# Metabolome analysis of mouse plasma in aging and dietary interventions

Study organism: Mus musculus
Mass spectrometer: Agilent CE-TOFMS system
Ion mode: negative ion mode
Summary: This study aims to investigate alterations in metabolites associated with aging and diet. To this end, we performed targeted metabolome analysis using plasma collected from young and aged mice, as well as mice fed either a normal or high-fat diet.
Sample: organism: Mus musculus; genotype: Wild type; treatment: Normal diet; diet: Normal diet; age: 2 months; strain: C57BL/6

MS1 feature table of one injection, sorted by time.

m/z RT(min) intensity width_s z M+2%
120.817 2.79 2.7e3 4 - -
61.166 2.79 2.6e3 5 - -
118.932 2.79 1.7e3 7 - -
61.586 2.79 1.6e3 5 - -
61.668 2.79 1.5e3 6 - -
91.037 2.81 2.0e3 5 - -
77.022 2.81 1.5e3 5 - -
60.337 2.83 4.8e3 7 - -
118.628 2.83 1.7e3 6 - -
124.039 2.84 3.3e3 38 - -
61.837 2.84 1.4e3 5 - -
58.607 2.85 3.6e3 6 - -
61.149 2.86 2.7e3 7 - -
118.273 2.86 2.1e3 5 - -
60.482 2.88 4.0e3 4 - -
61.093 2.88 3.1e3 7 - -
60.618 2.89 3.4e3 7 - -
60.536 2.91 3.8e3 5 - -
61.426 2.93 1.9e3 6 - -
121.592 2.93 1.7e3 7 - -
121.656 2.93 1.5e3 6 - -
65.997 2.93 1.5e3 13 - -
194.988 2.94 3.1e3 7 - -
121.457 2.95 1.7e3 5 - -
58.669 2.96 4.2e3 12 - -
61.090 2.96 3.2e3 6 - -
121.508 2.96 1.7e3 3 - -
60.771 2.97 3.0e3 4 - -
121.175 2.97 2.5e3 5 - -
61.203 2.98 2.3e3 7 - -
61.258 2.98 2.2e3 6 - -
77.022 2.98 1.5e3 8 - -
60.229 3.02 6.1e3 4 - -
92.161 3.02 5.8e3 5 - -
118.767 3.02 1.6e3 7 - -
120.523 3.03 3.8e3 7 - -
124.036 3.03 3.2e3 10 - -
92.425 3.03 2.6e3 6 - -
121.431 3.03 1.8e3 4 - -
60.143 3.05 7.2e3 5 - -
59.949 3.06 7.5e3 5 - -
120.357 3.06 4.6e3 6 - -
61.189 3.06 2.3e3 5 - -
61.381 3.06 1.8e3 7 - -
60.699 3.08 3.2e3 7 - -
123.993 3.08 2.0e3 9 - -
94.995 3.08 1.3e3 6 - -
118.589 3.09 1.8e3 6 - -
92.161 3.11 5.9e3 6 - -
92.268 3.11 4.0e3 3 - -
60.944 3.12 2.3e3 5 - -
294.987 3.13 2.4e3 11 - -
61.167 3.14 2.5e3 3 - -
94.992 3.14 1.6e3 5 - -
93.108 3.15 1.3e3 5 - -
120.638 3.16 3.5e3 5 - -
134.047 3.16 2.5e3 5 - -
124.035 3.17 2.9e3 6 - -
121.149 3.17 2.5e3 5 - -
120.983 3.17 2.4e3 4 - -
121.309 3.17 2.1e3 5 - -
118.260 3.17 1.9e3 5 - -
72.995 3.17 1.7e3 29 - -
65.998 3.17 1.4e3 8 - -
91.037 3.18 2.9e3 5 - -
62.030 3.18 2.3e3 9 - -
77.022 3.18 1.6e3 23 - -
61.792 3.18 1.4e3 9 - -
121.175 3.19 2.5e3 9 - -
92.223 3.21 4.4e3 7 - -
58.771 3.22 4.1e3 3 - -
58.856 3.22 4.0e3 4 - -
92.251 3.22 3.9e3 7 - -
134.043 3.22 2.8e3 27 - -
61.627 3.22 1.7e3 14 - -
61.144 3.23 2.6e3 5 - -
94.995 3.23 1.4e3 6 - -
60.184 3.26 6.5e3 12 - -
60.885 3.26 2.7e3 7 - -
120.919 3.26 2.5e3 5 - -
61.691 3.26 1.5e3 7 - -
60.206 3.27 6.2e3 4 - -
94.991 3.27 1.5e3 7 - -
294.981 3.30 2.3e3 5 - -
60.459 3.31 4.3e3 6 - -
61.856 3.31 1.4e3 5 - -
60.165 3.33 6.9e3 13 - -
58.971 3.33 4.2e3 7 - -
92.224 3.33 4.2e3 8 - -
58.731 3.34 4.2e3 4 - -
92.614 3.35 1.7e3 10 - -
682.030 3.35 1.5e3 9 - -
73.030 3.35 1.3e3 24 - -
59.958 3.36 7.3e3 7 - -
60.436 3.36 4.3e3 5 - -
120.485 3.36 3.9e3 10 - -
118.412 3.37 1.9e3 5 - -
121.355 3.38 2.0e3 7 - -
124.035 3.40 3.4e3 18 - -
60.219 3.41 6.1e3 5 - -
60.287 3.41 5.4e3 4 - -
120.567 3.41 3.6e3 3 - -
91.035 3.41 2.1e3 7 - -
118.577 3.42 1.8e3 7 - -
58.941 3.44 4.5e3 10 - -
58.864 3.44 4.0e3 5 - -
120.977 3.44 2.5e3 5 - -
60.636 3.45 3.4e3 7 - -
60.758 3.45 3.2e3 7 - -
120.727 3.45 3.1e3 11 - -
124.039 3.45 2.9e3 18 - -
118.926 3.45 1.8e3 9 - -
118.850 3.45 1.7e3 8 - -
120.408 3.46 4.5e3 10 - -
121.142 3.46 2.6e3 5 - -
106.021 3.46 2.1e3 11 - -
92.335 3.47 3.2e3 8 - -
60.889 3.48 2.6e3 10 - -
121.675 3.48 1.6e3 10 - -
121.906 3.48 1.4e3 5 - -
92.176 3.51 5.9e3 4 - -
60.585 3.51 3.8e3 4 - -
60.166 3.52 7.0e3 15 - -
62.031 3.52 2.4e3 6 - -
92.481 3.52 2.2e3 4 - -
61.417 3.52 1.9e3 7 - -
58.936 3.54 4.4e3 5 - -
194.988 3.54 3.3e3 7 - -
61.527 3.54 1.7e3 9 - -
77.023 3.54 1.5e3 4 - -
61.860 3.54 1.4e3 6 - -
121.957 3.54 1.4e3 5 - -
60.202 3.55 6.3e3 7 - -
118.387 3.55 1.8e3 6 - -
60.184 3.56 6.4e3 10 - -
62.103 3.56 1.4e3 6 - -
92.245 3.57 4.3e3 9 - -
121.419 3.58 1.9e3 7 - -
94.990 3.60 1.4e3 7 - -
92.195 3.62 4.8e3 4 - -
60.495 3.62 4.0e3 5 - -
60.219 3.63 6.1e3 7 - -
121.534 3.63 1.7e3 7 - -
122.040 3.64 2.6e3 5 - -
60.183 3.65 6.9e3 8 - -
120.798 3.65 2.8e3 4 - -
121.355 3.65 1.8e3 6 - -
118.970 3.65 1.7e3 9 - -
61.235 3.67 2.2e3 3 - -
682.021 3.67 1.7e3 19 - -
92.659 3.67 1.5e3 6 - -
60.590 3.68 3.6e3 5 - -
120.887 3.70 2.6e3 5 - -
58.971 3.71 4.4e3 4 - -
124.039 3.71 3.1e3 10 - -
118.482 3.71 1.9e3 5 - -
118.882 3.71 1.6e3 7 - -
60.143 3.73 7.4e3 7 - -
58.936 3.73 4.7e3 4 - -
60.654 3.74 3.2e3 4 - -
122.031 3.74 2.7e3 7 - -
120.280 3.76 5.2e3 7 - -
118.932 3.76 1.9e3 7 - -
118.046 3.76 1.8e3 3 - -
118.311 3.77 2.0e3 9 - -
120.318 3.78 4.9e3 6 - -
294.981 3.78 2.3e3 11 - -
62.217 3.78 1.3e3 6 - -
118.197 3.80 2.0e3 7 - -
60.165 3.82 7.0e3 9 - -
118.229 3.82 1.9e3 6 - -
344.976 3.82 1.6e3 25 - -
121.483 3.84 1.8e3 8 - -
120.830 3.85 2.7e3 6 - -
118.641 3.85 1.8e3 7 - -
58.775 3.86 4.1e3 4 - -
91.036 3.86 2.3e3 7 - -
77.022 3.86 1.7e3 13 - -
118.964 3.86 1.6e3 7 - -
58.971 3.87 4.4e3 4 - -
682.029 3.89 1.6e3 42 - -
120.229 3.90 6.0e3 6 - -
60.681 3.90 3.4e3 7 - -
62.027 3.90 2.5e3 9 - -
58.704 3.91 4.0e3 3 - -
61.828 3.91 1.5e3 4 - -
61.920 3.91 1.3e3 5 - -
60.184 3.92 6.9e3 6 - -
61.094 3.92 3.1e3 7 - -
61.353 3.92 2.1e3 7 - -
106.024 3.92 2.0e3 50 - -
120.172 3.93 7.4e3 7 - -
134.043 3.93 2.8e3 37 - -
118.374 3.93 1.9e3 6 - -
73.029 3.93 1.5e3 26 - -
118.438 3.94 1.9e3 5 - -
61.144 3.96 2.6e3 5 - -
61.563 3.96 1.6e3 4 - -
121.842 3.96 1.5e3 7 - -
60.301 3.97 5.5e3 5 - -
124.039 3.97 2.8e3 4 - -
59.931 3.99 7.5e3 5 - -
121.258 3.99 2.2e3 5 - -
92.637 3.99 1.6e3 5 - -
92.190 4.01 4.9e3 7 - -
120.497 4.01 4.1e3 7 - -
94.992 4.01 1.6e3 31 - -
121.559 4.03 1.7e3 7 - -
60.826 4.04 2.7e3 4 - -
60.184 4.06 6.4e3 4 - -
58.878 4.06 4.0e3 9 - -
92.374 4.07 2.8e3 4 - -
120.976 4.07 2.5e3 6 - -
121.470 4.07 1.9e3 5 - -
683.010 4.07 1.3e3 162 - -
59.908 4.09 8.0e3 6 - -
60.161 4.09 7.2e3 3 - -
294.981 4.10 2.1e3 17 - -
121.175 4.11 2.4e3 6 - -
118.926 4.11 1.7e3 5 - -
194.988 4.12 3.3e3 4 - -
60.858 4.13 2.7e3 7 - -
61.171 4.13 2.4e3 6 - -
92.710 4.13 1.4e3 7 - -
93.108 4.13 1.3e3 12 - -
60.409 4.14 4.4e3 3 - -
344.977 4.14 1.4e3 5 - -
124.039 4.15 3.0e3 7 - -
121.342 4.15 2.0e3 5 - -
120.830 4.16 2.7e3 8 - -
120.996 4.16 2.4e3 7 - -
121.662 4.16 1.4e3 9 - -
61.090 4.17 3.2e3 10 - -
121.560 4.17 1.8e3 8 - -
120.318 4.19 5.3e3 9 - -
60.608 4.19 3.8e3 8 - -
59.895 4.20 8.1e3 6 - -
58.797 4.20 4.1e3 5 - -
92.436 4.20 2.3e3 5 - -
61.559 4.21 1.7e3 3 - -
58.941 4.22 4.7e3 5 - -
91.036 4.22 2.3e3 5 - -
77.023 4.22 2.0e3 4 - -
92.558 4.22 1.9e3 6 - -
92.637 4.22 1.4e3 4 - -
121.694 4.24 1.5e3 5 - -
60.545 4.27 3.7e3 4 - -
344.982 4.27 1.4e3 11 - -
60.147 4.29 7.3e3 4 - -
60.808 4.29 2.9e3 9 - -
60.599 4.30 3.5e3 5 - -
61.737 4.30 1.5e3 6 - -
94.995 4.30 1.4e3 6 - -
120.471 4.31 3.9e3 5 - -
120.567 4.32 3.6e3 9 - -
61.714 4.32 1.5e3 5 - -
120.280 4.33 5.5e3 5 - -
118.710 4.33 1.7e3 7 - -
121.617 4.33 1.7e3 6 - -
60.754 4.34 3.0e3 11 - -
344.976 4.34 1.6e3 13 - -
72.992 4.34 1.3e3 7 - -
124.035 4.35 2.8e3 75 - -
120.337 4.36 5.0e3 5 - -
60.554 4.36 3.6e3 5 - -
134.043 4.36 2.8e3 15 - -
92.313 4.38 3.2e3 6 - -
118.172 4.39 2.1e3 4 - -
118.970 4.40 1.7e3 9 - -
61.760 4.40 1.5e3 4 - -
62.250 4.40 1.3e3 4 - -
60.772 4.41 3.0e3 9 - -
121.585 4.41 1.6e3 4 - -
194.993 4.42 3.1e3 12 - -
118.374 4.42 2.0e3 7 - -
121.470 4.42 1.8e3 7 - -
118.336 4.43 2.0e3 7 - -
682.022 4.43 1.5e3 16 - -
120.370 4.44 4.5e3 7 - -
118.615 4.44 1.8e3 3 - -
134.047 4.45 2.5e3 6 - -
92.733 4.46 1.3e3 5 - -
58.918 4.48 4.0e3 15 - -
121.188 4.48 2.3e3 7 - -
92.291 4.49 3.6e3 4 - -
121.662 4.49 1.4e3 4 - -
60.292 4.50 5.4e3 6 - -
58.580 4.50 3.5e3 4 - -
92.329 4.50 3.2e3 5 - -
119.840 4.51 8.0e3 7 - -
119.929 4.51 6.9e3 9 - -
61.599 4.51 1.7e3 7 - -
92.224 4.52 4.5e3 13 - -
121.868 4.52 1.4e3 6 - -
120.325 4.53 4.9e3 4 - -
60.373 4.53 4.9e3 7 - -
61.517 4.53 1.7e3 3 - -
77.022 4.53 1.6e3 19 - -
60.202 4.54 6.2e3 6 - -
60.147 4.55 7.5e3 12 - -
60.228 4.55 6.0e3 5 - -
120.638 4.56 3.4e3 7 - -
118.869 4.58 1.5e3 5 - -
118.742 4.59 1.6e3 5 - -
164.055 4.59 1.3e3 57 - -
120.208 4.61 7.3e3 6 - -
118.197 4.61 1.9e3 6 - -
61.490 4.61 1.7e3 3 - -
62.130 4.61 1.3e3 7 - -
61.344 4.62 1.9e3 6 - -
66.000 4.62 1.5e3 17 - -
194.988 4.63 2.9e3 5 - -
92.592 4.66 1.8e3 7 - -
120.408 4.68 4.5e3 9 - -
120.439 4.68 4.5e3 9 - -
134.047 4.68 2.6e3 8 - -
294.981 4.68 2.3e3 43 - -
61.399 4.68 1.9e3 5 - -
60.260 4.69 5.7e3 8 - -
60.332 4.70 5.2e3 7 - -
118.160 4.70 1.9e3 4 - -
121.470 4.70 1.7e3 3 - -
682.025 4.70 1.6e3 53 - -
120.273 4.71 5.4e3 7 - -
58.936 4.71 4.3e3 5 - -
60.849 4.71 2.9e3 8 - -
61.869 4.71 1.4e3 5 - -
62.024 4.72 2.4e3 5 - -
61.842 4.72 1.5e3 6 - -
75.983 4.73 1.8e3 5 - -
682.020 4.73 1.3e3 5 - -
92.291 4.74 3.6e3 6 - -
94.991 4.74 1.8e3 32 - -
120.721 4.75 3.2e3 4 - -
58.543 4.75 2.7e3 7 - -
92.553 4.75 1.8e3 4 - -
92.704 4.75 1.3e3 8 - -
120.344 4.76 4.6e3 6 - -
60.948 4.76 2.5e3 6 - -
123.993 4.76 2.0e3 165 - -
72.996 4.76 1.6e3 68 - -
92.682 4.76 1.3e3 5 - -
60.166 4.79 7.1e3 15 - -
121.598 4.79 1.6e3 5 - -
60.184 4.80 6.7e3 22 - -
118.109 4.80 2.0e3 9 - -
344.976 4.80 1.6e3 37 - -
121.483 4.81 1.8e3 5 - -
60.681 4.82 3.2e3 5 - -
61.563 4.83 1.6e3 11 - -
61.645 4.88 1.5e3 7 - -
120.172 4.89 7.4e3 18 - -
92.313 4.89 3.5e3 5 - -
61.135 4.89 2.5e3 5 - -
121.650 4.89 1.5e3 5 - -
194.988 4.90 3.2e3 11 - -
61.093 4.90 3.0e3 6 - -
120.804 4.90 2.7e3 5 - -
94.995 4.90 1.5e3 3 - -
120.382 4.91 4.7e3 5 - -
61.408 4.91 1.9e3 7 - -
117.953 4.91 1.5e3 6 - -
60.206 4.92 6.6e3 7 - -
119.987 4.93 6.3e3 9 - -
94.016 4.94 5.0e3 391 - -
61.217 4.94 2.3e3 7 - -
118.046 4.95 1.8e3 5 - -
60.301 4.97 5.3e3 9 - -
118.248 4.97 1.9e3 7 - -
58.856 4.98 4.3e3 5 - -
92.291 4.98 3.3e3 5 - -
92.177 4.99 5.9e3 7 - -
121.483 4.99 1.7e3 6 - -
120.523 5.00 3.8e3 7 - -
120.370 5.01 4.6e3 5 - -
118.399 5.01 2.0e3 4 - -
120.619 5.03 3.3e3 5 - -
118.438 5.03 2.0e3 4 - -
194.993 5.04 2.9e3 7 - -
61.920 5.04 1.4e3 4 - -
65.999 5.04 1.4e3 13 - -
92.693 5.04 1.4e3 5 - -
92.313 5.05 3.4e3 8 - -
60.464 5.07 4.1e3 8 - -
118.235 5.07 2.0e3 5 - -
118.261 5.07 1.9e3 5 - -
61.856 5.07 1.4e3 5 - -
62.028 5.08 2.5e3 3 - -
122.041 5.09 2.7e3 5 - -
682.030 5.09 1.4e3 6 - -
120.306 5.10 5.1e3 9 - -
294.981 5.11 2.0e3 7 - -
118.678 5.11 1.6e3 5 - -
92.396 5.12 2.6e3 5 - -
118.368 5.12 1.9e3 6 - -
118.831 5.12 1.6e3 5 - -
61.732 5.12 1.5e3 4 - -
121.778 5.12 1.3e3 10 - -
119.987 5.15 6.3e3 6 - -
119.936 5.17 6.7e3 5 - -
